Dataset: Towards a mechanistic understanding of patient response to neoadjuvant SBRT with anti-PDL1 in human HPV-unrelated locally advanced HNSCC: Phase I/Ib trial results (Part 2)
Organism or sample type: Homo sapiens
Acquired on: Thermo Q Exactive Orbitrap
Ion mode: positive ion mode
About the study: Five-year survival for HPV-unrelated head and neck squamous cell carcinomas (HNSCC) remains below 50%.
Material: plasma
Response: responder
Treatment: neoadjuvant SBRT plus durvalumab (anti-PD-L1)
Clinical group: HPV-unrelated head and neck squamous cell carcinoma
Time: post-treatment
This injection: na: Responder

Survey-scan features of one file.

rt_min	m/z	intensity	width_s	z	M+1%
0.50	117.980	2.6e4	16	-	-
0.50	136.925	2.6e4	13	-	-
0.50	208.029	2.6e4	16	-	-
0.50	269.902	2.6e4	4	-	-
0.50	214.988	2.5e4	11	-	-
0.50	122.096	2.4e4	7	-	-
0.50	217.954	2.4e4	4	-	-
0.50	159.006	2.3e4	6	-	-
0.50	234.170	2.3e4	4	-	-
0.50	126.128	2.0e4	3	-	-
0.50	213.023	1.9e4	6	-	-
0.50	112.520	7.9e4	9	-	-
0.50	114.066	2.5e4	11	-	-
0.50	189.980	2.3e4	7	-	-
0.51	155.991	3.3e4	6	-	-
0.51	323.885	3.0e4	6	-	-
0.51	198.017	3.0e4	6	-	-
0.51	70.492	2.5e4	2	-	-
0.51	213.185	2.4e4	9	-	-
0.51	116.082	2.2e4	2	-	-
0.51	209.028	2.0e4	4	-	-
0.52	157.097	2.4e4	3	-	-
0.53	135.102	3.5e4	25	-	-
0.53	181.122	2.6e4	10	-	-
0.53	162.002	2.3e4	3	-	-
0.53	145.960	1.9e4	4	-	-
0.54	157.122	2.4e4	3	-	-
0.54	113.107	2.3e4	2	-	-
0.54	278.897	2.2e4	2	-	-
0.54	124.097	2.1e4	2	-	-
0.55	290.886	3.1e4	19	-	-
0.56	153.948	4.0e5	2	-	-
0.56	167.963	3.5e5	2	-	-
0.56	180.950	2.8e5	2	-	-
0.56	182.947	2.3e5	2	-	-
0.56	171.959	1.4e5	2	-	-
0.56	99.014	1.0e5	2	-	-
0.57	271.916	4.0e5	3	-	-
0.57	279.910	3.2e5	1	-	-
0.57	169.960	1.9e5	2	-	-
0.57	110.522	1.6e5	2	-	-
0.57	162.984	1.4e5	1	-	-
0.57	121.958	1.4e5	1	-	-
0.57	108.067	1.1e5	2	-	-
0.57	89.507	3.5e5	3	-	-
0.57	84.011	2.8e5	1	-	-
0.57	312.943	1.7e5	2	-	-
0.57	136.062	1.6e5	2	-	-
0.57	281.907	1.4e5	2	-	-
0.57	320.937	1.1e5	2	-	-
0.58	254.986	1.9e5	2	-	-
0.58	325.951	1.8e5	2	-	-
0.58	371.957	1.4e5	2	-	-
0.58	274.949	1.4e5	2	-	-
0.58	274.958	1.3e5	2	-	-
0.58	235.952	1.0e5	2	-	-
0.58	265.922	9.6e4	2	-	-
0.58	174.995	7.9e4	2	-	-
0.59	394.973	2.0e5	2	-	-
0.59	170.041	1.5e5	2	-	-
0.59	249.945	1.4e5	2	-	-
0.59	263.946	1.4e5	3	-	-
0.59	177.007	1.3e5	2	-	-
0.59	203.059	1.1e5	2	-	-
0.59	330.931	1.0e5	1	-	-
0.59	353.947	5.0e5	2	-	-
0.59	165.051	4.4e5	3	-	-
0.59	346.908	4.4e5	2	-	-
0.59	274.914	4.0e5	3	-	-
0.59	315.941	3.8e5	3	-	-
0.59	170.066	3.5e5	2	-	-
0.59	328.897	3.5e5	3	-	-
0.59	159.017	3.2e5	2	-	-
0.59	499.882	3.1e5	2	-	-
0.59	359.895	3.1e5	2	-	-
0.59	184.003	3.1e5	3	-	-
0.59	84.038	3.0e5	3	-	-
0.59	442.877	2.8e5	2	-	-
0.59	272.961	2.8e5	3	-	-
0.59	273.916	2.8e5	3	-	-
0.59	105.003	2.7e5	3	-	-
0.59	184.030	2.7e5	3	-	-
0.59	229.937	2.7e5	3	-	-
0.59	218.984	2.6e5	2	-	-
0.59	198.011	2.5e5	2	-	-
0.59	155.505	2.4e5	3	-	-
0.59	126.983	2.4e5	3	-	-
0.59	299.962	2.2e5	3	-	-
0.59	92.024	2.0e5	3	-	-
0.59	158.981	2.0e5	3	-	-
0.59	136.008	2.0e5	2	-	-
0.59	251.929	1.9e5	2	-	-
0.59	260.924	1.8e5	3	-	-
0.59	138.511	1.8e5	2	-	-
0.59	89.545	1.8e5	3	-	-
0.59	212.032	1.8e5	2	-	-
0.59	355.944	1.7e5	1	-	-
0.59	158.012	1.7e5	2	-	-
0.59	117.990	1.6e5	2	-	-
0.59	197.041	1.6e5	3	-	-
